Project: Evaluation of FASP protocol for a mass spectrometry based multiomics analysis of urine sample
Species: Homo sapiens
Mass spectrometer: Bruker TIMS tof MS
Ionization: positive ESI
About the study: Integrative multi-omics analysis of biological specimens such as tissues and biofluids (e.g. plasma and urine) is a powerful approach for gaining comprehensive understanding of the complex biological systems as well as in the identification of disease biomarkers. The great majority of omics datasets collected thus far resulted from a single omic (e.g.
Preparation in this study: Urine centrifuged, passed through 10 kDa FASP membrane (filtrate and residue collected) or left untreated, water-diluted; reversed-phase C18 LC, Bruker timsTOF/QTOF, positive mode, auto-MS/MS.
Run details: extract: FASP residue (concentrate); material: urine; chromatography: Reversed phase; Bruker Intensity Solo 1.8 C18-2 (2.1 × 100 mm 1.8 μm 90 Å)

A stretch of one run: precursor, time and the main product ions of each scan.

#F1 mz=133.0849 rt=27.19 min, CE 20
mz	rel_int
44.284	1.00
84.214	1.00
129.477	1.00

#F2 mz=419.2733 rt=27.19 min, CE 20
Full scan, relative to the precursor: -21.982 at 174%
mz	rel_int
168.136	0.18
186.862	0.86
233.751	0.18
237.048	0.76
243.193	0.18
277.828	0.86
321.918	0.94
419.274	1.00

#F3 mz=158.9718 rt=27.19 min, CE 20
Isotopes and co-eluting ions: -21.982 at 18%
mz	rel_int
51.508	0.11
55.933	1.00
56.942	0.47
130.204	0.11
130.924	0.58

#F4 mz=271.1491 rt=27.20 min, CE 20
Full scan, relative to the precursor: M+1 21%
mz	rel_int
45.032	0.93
51.031	0.20
103.946	0.53
133.901	0.80
148.988	0.71
192.934	0.78
194.940	1.00
234.923	0.78
235.205	0.69
254.244	0.93

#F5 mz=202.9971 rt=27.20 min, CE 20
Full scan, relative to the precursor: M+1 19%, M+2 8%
mz	rel_int
53.745	0.24
59.050	0.79
66.656	0.24
95.084	1.00
129.631	0.24
130.204	0.24

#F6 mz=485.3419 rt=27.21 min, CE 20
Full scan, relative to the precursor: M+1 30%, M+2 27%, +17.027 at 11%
mz	rel_int
45.034	1.00
45.046	0.62
292.207	0.08
325.700	0.08
326.818	0.37
335.256	0.36
349.833	0.13
415.872	0.08
419.052	0.08
442.352	0.30

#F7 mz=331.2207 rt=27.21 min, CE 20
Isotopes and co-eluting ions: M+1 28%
mz	rel_int
41.038	1.00
69.017	0.06
71.086	0.42
95.904	0.06
127.059	0.29
130.976	0.18
173.981	0.09
241.955	0.10
242.035	0.06
331.221	0.79

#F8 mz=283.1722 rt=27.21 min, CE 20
mz	rel_int
45.033	1.00
55.017	0.25
55.055	0.28
57.071	0.37
62.058	0.28
90.061	0.43
104.959	0.30
116.966	0.33
126.971	0.23
163.145	0.28

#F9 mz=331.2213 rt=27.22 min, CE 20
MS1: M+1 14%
mz	rel_int
55.935	0.63
57.070	0.55
72.056	0.32
130.977	0.53
148.987	0.24
150.915	0.26
165.899	0.27
170.912	0.31
212.966	0.32
331.222	1.00

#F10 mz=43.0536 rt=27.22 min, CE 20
mz	rel_int
40.104	1.00
41.168	1.00

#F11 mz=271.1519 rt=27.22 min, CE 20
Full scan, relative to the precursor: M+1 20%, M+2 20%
mz	rel_int
43.055	0.75
45.039	0.39
166.931	0.36
182.806	0.12
254.246	1.00

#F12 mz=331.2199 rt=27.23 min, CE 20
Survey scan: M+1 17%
mz	rel_int
55.933	0.42
57.068	0.69
71.085	0.56
125.122	0.37
168.931	0.40
173.979	0.54
217.001	0.41
241.949	0.84
290.972	0.58
331.215	1.00
